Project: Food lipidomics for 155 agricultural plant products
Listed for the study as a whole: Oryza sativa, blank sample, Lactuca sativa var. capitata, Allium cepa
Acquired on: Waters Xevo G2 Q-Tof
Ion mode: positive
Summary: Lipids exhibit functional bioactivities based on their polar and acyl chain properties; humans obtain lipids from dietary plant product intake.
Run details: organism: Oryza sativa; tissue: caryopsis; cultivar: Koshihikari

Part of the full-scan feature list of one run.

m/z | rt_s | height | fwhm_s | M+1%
245.139 | 352 | 6.3e2 | 14 | -
854.679 | 353 | 1.6e3 | 4 | -
905.755 | 353 | 1.3e3 | 5 | -
269.135 | 353 | 6.4e2 | 6 | -
181.122 | 353 | 6.0e2 | 10 | -
171.148 | 353 | 1.2e3 | 39 | -
816.670 | 353 | 6.8e2 | 2 | -
255.160 | 353 | 6.7e2 | 7 | -
195.119 | 353 | 9.9e2 | 2 | -
267.145 | 353 | 8.7e2 | 4 | -
223.131 | 353 | 7.4e2 | 5 | -
371.320 | 353 | 6.4e2 | 2 | -
684.652 | 354 | 8.1e2 | 2 | -
167.104 | 354 | 7.5e2 | 3 | -
115.075 | 354 | 7.6e2 | 12 | -
950.803 | 354 | 7.0e2 | 1 | -
201.111 | 354 | 6.9e2 | 5 | -
995.771 | 354 | 1.7e3 | 3 | 69
213.153 | 354 | 8.9e2 | 2 | -
179.106 | 354 | 6.4e2 | 5 | -
714.657 | 354 | 1.2e3 | 4 | -
260.148 | 354 | 9.8e2 | 11 | -
806.675 | 354 | 9.6e2 | 5 | -
905.773 | 354 | 8.5e2 | 2 | -
171.097 | 354 | 7.0e2 | 12 | -
139.076 | 354 | 6.7e2 | 5 | -
420.311 | 355 | 1.5e3 | 2 | -
229.141 | 355 | 1.1e3 | 8 | -
155.107 | 355 | 1.0e3 | 4 | -
167.109 | 355 | 7.6e2 | 1 | -
171.151 | 355 | 1.3e3 | 1 | -
123.080 | 355 | 1.1e3 | 7 | -
139.048 | 355 | 9.0e2 | 7 | -
151.096 | 355 | 1.2e3 | 3 | -
197.113 | 355 | 7.5e2 | 2 | -
229.146 | 355 | 7.1e2 | 3 | -
114.092 | 355 | 6.4e2 | 6 | -
932.777 | 355 | 6.1e2 | 2 | -
872.752 | 355 | 7.7e2 | 2 | -
213.109 | 355 | 7.0e2 | 3 | -
255.152 | 355 | 6.8e2 | 2 | -
111.091 | 356 | 6.1e2 | 5 | -
879.702 | 356 | 6.1e2 | 1 | -
227.129 | 356 | 1.6e3 | 2 | -
828.658 | 356 | 1.1e3 | 2 | -
220.158 | 356 | 8.3e2 | 2 | -
902.749 | 356 | 7.7e2 | 5 | -
241.141 | 356 | 6.2e2 | 4 | -
185.115 | 356 | 9.2e2 | 1 | -
244.153 | 356 | 7.7e2 | 5 | -
262.166 | 356 | 6.4e2 | 4 | -
338.347 | 356 | 6.1e2 | 2 | -
1022.780 | 356 | 1.2e3 | 4 | -
139.052 | 356 | 7.7e2 | 2 | -
235.134 | 356 | 7.3e2 | 2 | -
111.081 | 357 | 7.7e2 | 1 | -
950.793 | 357 | 7.4e2 | 3 | 63
193.123 | 357 | 6.5e2 | 4 | -
894.699 | 357 | 1.4e3 | 3 | -
267.154 | 357 | 1.1e3 | 3 | -
393.291 | 357 | 7.0e2 | 2 | -
825.600 | 357 | 6.7e2 | 3 | -
129.102 | 357 | 1.3e3 | 55 | -
828.676 | 357 | 8.3e2 | 5 | -
171.101 | 357 | 7.6e2 | 6 | -
932.787 | 357 | 7.2e2 | 3 | -
197.117 | 357 | 6.5e2 | 2 | -
188.960 | 358 | 1.2e3 | 3 | -
205.085 | 358 | 1.1e3 | 7 | -
271.149 | 358 | 6.8e2 | 1 | -
421.322 | 358 | 6.3e2 | 3 | -
1021.794 | 358 | 1.7e3 | 6 | 51
151.096 | 358 | 1.4e3 | 1 | -
664.592 | 358 | 1.4e3 | 3 | -
619.550 | 358 | 1.3e3 | 4 | -
873.731 | 358 | 1.1e3 | 3 | -
618.546 | 358 | 1.5e3 | 4 | -
171.147 | 358 | 1.4e3 | 6 | -
1004.771 | 358 | 7.8e2 | 3 | 74
253.137 | 358 | 1.0e3 | 2 | -
873.717 | 358 | 9.9e2 | 4 | -
201.111 | 358 | 9.6e2 | 3 | -
255.117 | 358 | 6.4e2 | 3 | -
155.107 | 359 | 1.1e3 | 2 | -
153.091 | 359 | 1.0e3 | 2 | -
246.170 | 359 | 8.1e2 | 3 | -
854.668 | 359 | 6.5e2 | 2 | -
843.682 | 359 | 1.2e3 | 1 | -
157.086 | 359 | 9.1e2 | 9 | -
107.072 | 359 | 7.5e2 | 3 | -
1026.743 | 359 | 6.9e2 | 3 | -
288.181 | 359 | 6.8e2 | 4 | -
215.127 | 359 | 6.4e2 | 1 | -
211.132 | 359 | 1.4e3 | 8 | -
257.137 | 359 | 7.3e2 | 1 | -
652.590 | 359 | 7.1e2 | 5 | -
139.051 | 359 | 6.9e2 | 2 | -
930.787 | 360 | 1.6e3 | 3 | -
619.532 | 360 | 1.3e3 | 2 | -
213.111 | 360 | 1.1e3 | 1 | -
